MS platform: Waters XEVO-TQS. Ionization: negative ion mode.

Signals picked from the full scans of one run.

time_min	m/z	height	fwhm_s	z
7.91	162.258	1.2e6	22	-
7.91	421.887	1.1e6	40	3
7.91	190.721	1.1e6	10	-
7.91	96.885	1.1e6	16	-
7.91	134.393	1.0e6	42	-
7.91	422.419	9.0e5	12	-
7.91	164.785	8.1e5	18	-
7.91	422.685	5.8e5	24	-
7.91	210.739	5.6e5	30	-
7.94	134.526	2.0e6	8	-
7.94	133.063	1.1e6	18	-
7.94	128.939	9.4e5	38	-
7.94	174.561	8.2e5	34	-
7.94	78.663	7.3e5	12	-
7.94	175.093	7.2e5	16	-
7.94	133.129	4.0e5	32	-
7.98	421.687	1.4e6	16	-
7.98	421.754	1.4e6	10	-
7.98	162.723	1.3e6	26	-
7.98	160.396	1.1e6	18	-
7.98	135.058	1.0e6	32	-
7.98	178.883	9.0e5	20	-
7.98	164.519	8.9e5	26	-
7.98	129.139	6.4e5	8	-
7.98	137.851	5.9e5	36	-
7.98	174.827	5.9e5	14	-
7.98	137.585	5.2e5	28	-
7.98	210.872	4.6e5	34	-
8.01	132.531	2.0e6	14	-
8.01	162.524	1.7e6	10	-
8.01	160.595	1.6e6	28	-
8.01	423.283	1.3e6	8	-
8.01	128.873	8.6e5	14	-
8.01	179.282	6.4e5	32	-
8.01	174.694	6.3e5	16	-
8.01	97.084	4.6e5	16	-
8.01	174.361	4.3e5	18	-
8.04	134.925	1.9e6	14	-
8.04	162.324	1.4e6	18	-
8.04	137.784	6.7e5	28	-
8.04	150.886	4.1e5	30	-
8.08	450.018	8.7e5	26	-
8.08	150.819	7.2e5	16	-
8.08	96.752	5.5e5	20	-
8.08	208.677	4.9e5	12	-
8.11	422.618	1.3e6	10	-
8.11	136.853	7.0e5	22	-
8.11	164.918	6.4e5	14	-
8.11	99.079	6.2e5	48	-
8.11	137.917	6.1e5	14	-
8.11	170.571	5.9e5	20	-
8.11	208.544	5.2e5	14	-
8.11	421.554	4.9e5	28	-
8.14	162.391	1.7e6	8	-
8.14	135.124	1.1e6	8	-
8.14	190.322	7.8e5	10	-
8.14	96.685	6.5e5	12	-
8.14	160.196	6.2e5	14	-
8.14	212.734	3.8e5	32	-
8.14	178.418	3.5e5	12	-
8.18	162.790	1.2e6	8	-
8.18	422.818	7.5e5	20	-
8.18	132.398	7.4e5	20	-
8.18	150.686	4.7e5	8	-
8.18	112.846	4.3e5	18	-
8.18	132.331	2.0e5	16	-
8.21	422.086	1.5e6	8	-
8.21	178.817	1.1e6	28	-
8.21	191.054	1.0e6	10	-
8.21	450.217	8.1e5	38	-
8.21	178.950	6.8e5	28	-
8.21	96.619	5.9e5	14	-
8.21	146.895	5.9e5	20	-
8.21	78.596	3.9e5	30	-
8.21	150.487	3.9e5	16	-
8.24	172.300	6.2e5	18	-
8.24	212.667	5.9e5	14	-
8.24	450.350	3.4e5	18	-
8.28	134.991	1.6e6	12	-
8.28	128.873	1.6e6	10	-
8.28	134.459	1.2e6	12	-
8.28	421.754	1.1e6	18	-
8.28	162.989	9.4e5	36	-
8.28	79.128	5.6e5	32	-
8.28	145.033	3.8e5	16	-
8.31	190.455	1.0e6	20	-
8.31	449.885	9.8e5	18	-
8.31	128.407	7.9e5	32	-
8.31	172.898	5.7e5	18	-
8.31	412.244	5.2e5	10	-
8.31	180.945	3.8e5	24	-
8.34	162.856	1.8e6	12	-
8.34	450.084	1.0e6	20	-
8.34	421.621	7.9e5	8	-
8.34	168.442	7.6e5	20	-
8.34	138.050	7.0e5	18	-
8.34	146.962	7.0e5	18	-
8.34	248.911	5.5e5	12	-
8.34	208.477	4.4e5	16	-
8.34	132.265	4.3e5	20	-
8.34	240.599	3.0e5	22	-
8.38	134.393	1.5e6	8	-
8.38	179.083	8.7e5	8	-
8.38	78.995	7.8e5	20	-
8.38	129.139	7.8e5	20	-
8.38	146.696	6.8e5	10	-
8.38	179.216	6.6e5	8	-
8.38	164.652	5.9e5	18	-
8.38	423.217	5.5e5	16	-
8.38	174.827	4.8e5	18	-
8.38	164.253	3.8e5	16	-
8.41	134.659	1.3e6	24	-
8.41	164.452	9.2e5	12	-
8.41	136.986	7.9e5	12	-
8.41	190.322	7.8e5	20	-
8.41	163.056	6.3e5	22	-
8.41	162.191	5.8e5	18	-
8.41	136.587	4.7e5	10	-
8.44	146.762	7.2e5	10	-
8.44	138.117	7.1e5	32	-
8.44	168.841	6.3e5	22	-
8.44	178.617	5.9e5	22	-
8.44	450.483	3.5e5	14	-
8.44	212.800	2.3e5	14	-
8.48	162.590	1.3e6	20	-
8.48	137.053	1.2e6	12	-
8.48	179.016	1.0e6	12	-
8.48	129.006	9.4e5	38	-
8.48	98.946	3.7e5	14	-
8.51	160.462	1.6e6	8	-
8.51	128.740	9.2e5	26	-
8.51	78.530	7.0e5	26	-
8.51	190.788	6.6e5	18	-
8.51	190.854	6.3e5	24	-
8.51	190.987	6.2e5	8	-
8.51	174.694	4.3e5	22	-
8.51	194.911	2.8e5	26	-
8.51	132.331	2.6e5	12	-
8.54	190.921	9.8e5	26	-
8.54	129.072	7.0e5	16	-
8.54	421.554	6.6e5	14	-
8.54	178.950	6.1e5	14	-
8.54	210.672	5.5e5	14	-
8.58	162.657	1.8e6	18	-
8.58	132.664	1.4e6	10	-
8.58	160.795	1.1e6	22	-
8.58	450.284	7.4e5	10	-
8.58	422.419	7.4e5	16	-
8.58	98.747	5.7e5	18	-
8.58	128.873	5.5e5	8	-
8.58	210.805	4.7e5	16	-
8.58	190.389	2.6e5	14	-
8.61	178.684	1.1e6	14	-
8.61	248.712	1.1e6	8	-
8.61	136.454	7.5e5	16	-
8.61	128.806	6.1e5	28	-
8.61	137.651	5.9e5	28	-
8.61	136.654	4.7e5	28	-
8.61	184.669	3.1e5	12	-
8.64	423.017	9.3e5	16	-
8.64	174.960	8.2e5	28	-
8.64	451.015	5.7e5	18	-
8.64	133.129	4.5e5	10	-
8.64	112.713	4.3e5	16	-
8.68	160.263	1.9e6	8	-
8.68	422.352	9.8e5	14	-
8.68	212.734	8.0e5	12	-
8.68	164.253	6.4e5	12	-
8.68	147.028	5.6e5	12	-
8.68	150.819	3.7e5	16	-
8.71	191.054	1.0e6	20	-
8.71	96.552	6.9e5	10	-
8.71	128.540	5.1e5	14	-
8.71	97.084	4.4e5	24	-
8.71	248.579	3.5e5	20	-
8.74	450.417	1.1e6	12	-
8.74	136.787	9.5e5	12	-
8.74	164.718	8.7e5	22	-
8.74	150.620	8.3e5	14	-
8.74	175.093	6.3e5	26	-
8.74	248.778	4.9e5	10	-
8.74	449.685	3.8e5	46	-
8.78	134.925	1.6e6	18	-
8.78	161.127	1.1e6	8	-
8.78	160.994	1.1e6	16	-
8.78	190.655	9.5e5	18	-
8.78	98.813	7.6e5	34	-
8.78	78.596	5.1e5	38	-
8.78	78.663	5.0e5	10	-
8.78	422.818	3.7e5	32	3
8.78	136.853	3.1e5	28	-
8.78	451.148	3.0e5	24	-
8.81	421.820	1.2e6	8	-
8.81	421.621	1.1e6	22	-
8.81	190.721	7.1e5	18	-
8.81	211.005	3.8e5	10	-
8.85	174.694	1.2e6	14	-
8.85	210.606	1.1e6	12	-
8.85	161.061	1.1e6	14	-
8.85	160.462	1.0e6	18	-
